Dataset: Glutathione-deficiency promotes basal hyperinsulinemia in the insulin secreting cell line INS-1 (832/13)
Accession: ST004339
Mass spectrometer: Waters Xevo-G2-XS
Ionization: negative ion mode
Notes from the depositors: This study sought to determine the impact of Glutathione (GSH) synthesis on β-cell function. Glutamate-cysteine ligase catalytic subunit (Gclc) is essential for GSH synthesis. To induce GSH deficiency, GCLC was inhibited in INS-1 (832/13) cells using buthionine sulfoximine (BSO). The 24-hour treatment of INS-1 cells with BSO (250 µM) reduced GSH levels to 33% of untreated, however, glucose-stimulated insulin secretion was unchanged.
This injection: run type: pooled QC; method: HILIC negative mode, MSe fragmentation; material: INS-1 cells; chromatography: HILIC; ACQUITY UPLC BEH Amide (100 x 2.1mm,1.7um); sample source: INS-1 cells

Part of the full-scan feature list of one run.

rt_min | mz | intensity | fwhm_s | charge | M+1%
5.96 | 348.111 | 7.0e3 | 4 | - | -
5.96 | 422.176 | 5.3e3 | 4 | - | -
5.96 | 476.148 | 4.6e3 | 6 | - | -
5.96 | 137.034 | 3.4e3 | 16 | - | -
5.96 | 338.097 | 2.6e3 | 6 | - | -
5.96 | 327.127 | 2.4e3 | 16 | - | -
5.96 | 140.011 | 2.3e3 | 13 | - | -
5.98 | 308.097 | 6.9e4 | 5 | - | -
5.98 | 101.024 | 2.1e4 | 4 | - | -
5.98 | 403.132 | 1.7e4 | 4 | 1 | 21
5.98 | 228.063 | 1.6e4 | 5 | - | -
5.98 | 469.152 | 1.4e4 | 5 | - | -
5.98 | 248.063 | 1.3e4 | 5 | - | -
5.98 | 365.081 | 1.3e4 | 3 | - | -
5.98 | 262.091 | 8.5e3 | 11 | - | -
5.98 | 892.215 | 6.4e3 | 5 | 1 | 37
5.98 | 154.946 | 5.1e3 | 6 | - | -
5.98 | 217.004 | 4.6e3 | 9 | - | -
5.98 | 390.118 | 3.8e3 | 4 | - | -
5.98 | 540.184 | 3.5e3 | 4 | - | -
5.98 | 414.143 | 3.2e3 | 8 | - | -
6.00 | 190.071 | 6.6e4 | 7 | 1 | 9
6.00 | 334.113 | 6.1e4 | 3 | - | -
6.00 | 118.049 | 4.9e4 | 8 | - | -
6.00 | 445.602 | 2.8e4 | 5 | - | -
6.00 | 282.065 | 2.7e4 | 6 | - | -
6.00 | 166.061 | 1.8e4 | 5 | - | -
6.00 | 379.122 | 1.7e4 | 5 | - | -
6.00 | 433.192 | 1.4e4 | 5 | - | -
6.00 | 288.087 | 1.1e4 | 9 | - | -
6.00 | 331.113 | 1.1e4 | 9 | - | -
6.00 | 367.120 | 9.6e3 | 5 | 1 | 20
6.00 | 188.044 | 9.2e3 | 6 | - | -
6.00 | 232.082 | 9.2e3 | 7 | - | -
6.00 | 547.785 | 7.4e3 | 5 | - | -
6.00 | 293.085 | 4.5e3 | 8 | - | -
6.00 | 589.206 | 4.3e3 | 6 | - | -
6.00 | 1096.583 | 3.8e3 | 5 | - | -
6.00 | 320.095 | 3.2e3 | 6 | - | -
6.00 | 653.288 | 3.1e3 | 5 | - | -
6.00 | 93.044 | 2.9e3 | 8 | - | -
6.00 | 204.085 | 2.1e3 | 8 | - | -
6.00 | 250.092 | 2.1e3 | 7 | - | -
6.01 | 377.059 | 2.3e4 | 7 | - | -
6.01 | 220.079 | 4.0e3 | 8 | - | -
6.01 | 159.076 | 2.6e3 | 14 | - | -
6.01 | 224.067 | 2.4e3 | 8 | - | -
6.03 | 130.088 | 5.1e4 | 4 | - | -
6.04 | 402.164 | 7.5e4 | 5 | - | -
6.04 | 197.021 | 7.2e4 | 4 | - | -
6.04 | 299.098 | 6.9e4 | 5 | - | -
6.04 | 226.048 | 5.3e4 | 5 | - | -
6.04 | 152.994 | 4.3e4 | 5 | - | -
6.04 | 231.060 | 3.2e4 | 6 | - | -
6.04 | 383.114 | 1.9e4 | 6 | 1 | 27
6.04 | 168.042 | 1.8e4 | 4 | - | -
6.04 | 494.192 | 9.9e3 | 5 | - | -
6.04 | 417.163 | 9.4e3 | 5 | - | -
6.04 | 253.009 | 8.6e3 | 5 | - | -
6.04 | 539.168 | 7.8e3 | 5 | - | -
6.04 | 319.091 | 6.1e3 | 7 | - | -
6.04 | 304.107 | 5.4e3 | 4 | - | -
6.04 | 258.069 | 5.3e3 | 8 | - | -
6.04 | 447.179 | 4.0e3 | 8 | - | -
6.04 | 181.024 | 3.6e3 | 15 | - | -
6.04 | 354.072 | 2.8e3 | 7 | - | -
6.06 | 448.154 | 6.2e4 | 9 | - | -
6.06 | 407.126 | 6.1e4 | 5 | - | -
6.06 | 328.112 | 5.1e4 | 5 | - | -
6.06 | 236.076 | 4.6e4 | 5 | - | -
6.06 | 537.207 | 2.3e4 | 5 | - | -
6.06 | 463.152 | 2.0e4 | 4 | 1 | 20
6.06 | 373.122 | 1.8e4 | 5 | - | -
6.06 | 301.101 | 1.1e4 | 5 | - | -
6.06 | 218.067 | 9.5e3 | 5 | - | -
6.06 | 187.107 | 5.9e3 | 4 | - | -
6.06 | 98.059 | 3.3e3 | 6 | - | -
6.08 | 305.099 | 1.6e4 | 13 | 1 | 19
6.08 | 583.197 | 1.4e4 | 5 | 1 | 27
6.08 | 457.154 | 1.2e4 | 8 | 1 | 16
6.08 | 337.115 | 8.7e3 | 7 | - | -
6.08 | 493.164 | 7.6e3 | 10 | - | -
6.08 | 446.194 | 7.1e3 | 8 | - | -
6.08 | 203.066 | 5.1e3 | 10 | - | -
6.08 | 434.139 | 4.8e3 | 7 | - | -
6.08 | 334.114 | 4.3e3 | 7 | - | -
6.08 | 681.345 | 3.8e3 | 4 | - | -
6.08 | 440.173 | 3.7e3 | 6 | - | -
6.08 | 364.114 | 3.5e3 | 9 | - | -
6.08 | 467.171 | 3.3e3 | 17 | - | -
6.08 | 189.011 | 3.2e3 | 16 | - | -
6.08 | 350.074 | 2.8e3 | 9 | - | -
6.08 | 360.266 | 2.6e3 | 10 | - | -
6.09 | 396.116 | 2.5e4 | 3 | - | -
6.09 | 399.141 | 2.1e4 | 5 | - | -
6.09 | 1180.972 | 9.1e3 | 4 | 2 | 123
6.09 | 360.261 | 3.6e3 | 6 | - | -
6.09 | 485.114 | 3.3e3 | 6 | - | -
6.09 | 450.153 | 2.9e3 | 6 | - | -
6.09 | 309.102 | 2.2e3 | 12 | - | -
6.11 | 419.182 | 6.7e4 | 4 | 1 | 15
6.11 | 489.191 | 4.1e4 | 4 | 1 | 18
6.11 | 526.153 | 3.4e4 | 4 | - | -
6.11 | 406.119 | 3.1e4 | 5 | - | -
6.11 | 365.080 | 1.5e4 | 7 | - | -
6.11 | 418.186 | 1.4e4 | 4 | - | -
6.11 | 581.221 | 1.3e4 | 6 | - | -
6.11 | 498.192 | 1.1e4 | 3 | - | -
6.11 | 608.791 | 9.6e3 | 5 | 2 | 72
6.11 | 504.194 | 5.4e3 | 3 | 1 | 42
6.11 | 540.186 | 4.6e3 | 7 | - | -
6.11 | 431.141 | 3.0e3 | 8 | - | -
6.11 | 372.105 | 2.6e3 | 9 | - | -
6.11 | 472.161 | 2.2e3 | 7 | - | -
6.13 | 1143.030 | 6.6e3 | 4 | - | -
6.13 | 173.091 | 5.1e3 | 7 | - | -
6.13 | 1141.218 | 4.3e3 | 5 | 1 | 51
6.13 | 475.288 | 2.4e3 | 6 | - | -
6.15 | 270.066 | 6.1e4 | 4 | - | -
6.15 | 182.022 | 3.5e4 | 7 | - | -
6.15 | 180.061 | 1.2e4 | 8 | - | -
6.15 | 374.085 | 1.1e4 | 9 | 1 | 16
6.15 | 131.081 | 8.4e3 | 4 | - | -
6.15 | 307.113 | 7.9e3 | 8 | - | -
6.15 | 232.922 | 6.6e3 | 8 | - | -
6.15 | 275.049 | 4.9e3 | 7 | - | -
6.15 | 371.107 | 3.9e3 | 13 | - | -
6.15 | 287.122 | 3.8e3 | 11 | - | -
6.15 | 173.956 | 3.1e3 | 15 | - | -
6.15 | 108.011 | 3.0e3 | 4 | - | -
6.15 | 342.134 | 2.9e3 | 5 | - | -
6.15 | 311.171 | 2.9e3 | 14 | - | -
6.15 | 150.041 | 2.7e3 | 8 | - | -
6.15 | 474.284 | 2.5e3 | 6 | - | -
6.15 | 404.105 | 2.4e3 | 7 | - | -
6.15 | 531.174 | 2.3e3 | 4 | - | -
6.16 | 239.078 | 6.3e4 | 4 | - | -
6.16 | 161.044 | 2.4e4 | 3 | - | -
6.16 | 506.135 | 1.6e4 | 5 | - | -
6.16 | 218.064 | 6.3e3 | 7 | - | -
6.16 | 369.097 | 3.3e3 | 7 | - | -
6.18 | 658.199 | 5.7e4 | 3 | - | -
6.18 | 382.099 | 1.9e4 | 5 | - | -
6.18 | 558.180 | 1.2e4 | 5 | 1 | 19
6.18 | 660.206 | 3.3e3 | 5 | - | -
6.18 | 442.144 | 3.1e3 | 10 | - | -
6.18 | 341.071 | 2.7e3 | 5 | - | -
6.18 | 392.095 | 2.3e3 | 7 | - | -
6.20 | 78.957 | 4.8e4 | 5 | - | -
6.20 | 152.994 | 3.2e4 | 5 | - | -
6.20 | 140.011 | 2.9e4 | 5 | - | -
6.20 | 296.051 | 2.6e4 | 5 | - | -
6.20 | 418.102 | 2.4e4 | 4 | - | -
6.20 | 517.139 | 2.1e4 | 5 | 1 | 17
6.20 | 495.158 | 1.3e4 | 4 | - | -
6.20 | 692.257 | 7.0e3 | 4 | - | -
6.20 | 219.066 | 6.5e3 | 5 | - | -
6.20 | 217.001 | 5.6e3 | 8 | - | -
6.20 | 657.212 | 4.4e3 | 4 | - | -
6.20 | 786.978 | 3.6e3 | 9 | 3 | 157
6.20 | 471.152 | 3.2e3 | 8 | - | -
6.20 | 525.160 | 2.4e3 | 5 | - | -
6.21 | 474.127 | 1.9e4 | 6 | 1 | 18
6.21 | 556.165 | 1.3e4 | 5 | - | -
6.21 | 621.219 | 1.2e4 | 5 | - | -
6.21 | 910.387 | 1.1e4 | 5 | - | -
6.21 | 719.255 | 9.9e3 | 4 | 1 | 35
6.21 | 648.217 | 8.7e3 | 4 | - | -
6.21 | 227.115 | 7.6e3 | 8 | - | -
6.21 | 337.124 | 5.9e3 | 5 | - | -
6.21 | 597.198 | 5.7e3 | 6 | - | -
6.21 | 557.177 | 4.4e3 | 6 | - | -
6.21 | 550.180 | 4.3e3 | 4 | - | -
6.21 | 864.182 | 4.2e3 | 4 | - | -
6.21 | 963.472 | 3.0e3 | 6 | 2 | 100
6.21 | 522.188 | 2.6e3 | 11 | - | -
6.21 | 941.460 | 2.6e3 | 5 | 2 | 100
6.21 | 861.340 | 2.3e3 | 4 | - | -
6.23 | 299.025 | 5.2e4 | 6 | 1 | 7
6.23 | 507.102 | 2.4e4 | 3 | - | -
6.23 | 454.183 | 1.5e4 | 4 | 2 | 49
6.23 | 484.140 | 1.2e4 | 3 | - | -
6.23 | 431.586 | 9.3e3 | 4 | - | -
6.25 | 274.177 | 4.5e4 | 4 | - | -
6.25 | 256.060 | 5.8e3 | 5 | - | -
6.25 | 230.149 | 4.2e3 | 5 | - | -
6.25 | 320.092 | 4.1e3 | 4 | - | -
6.25 | 193.031 | 3.3e3 | 9 | - | -
6.25 | 431.150 | 2.6e3 | 16 | - | -
6.27 | 117.017 | 4.6e4 | 4 | - | -
6.27 | 376.101 | 3.4e4 | 7 | - | -
6.27 | 154.946 | 1.7e4 | 9 | - | -
6.27 | 121.031 | 1.5e4 | 4 | - | -
6.27 | 496.159 | 8.0e3 | 8 | - | -
6.27 | 322.068 | 7.6e3 | 5 | - | -
6.27 | 232.925 | 7.5e3 | 13 | - | -
6.27 | 425.124 | 6.4e3 | 15 | - | -
6.27 | 367.128 | 4.1e3 | 4 | - | -
6.27 | 193.036 | 3.1e3 | 9 | - | -
6.27 | 178.839 | 3.1e3 | 14 | - | -
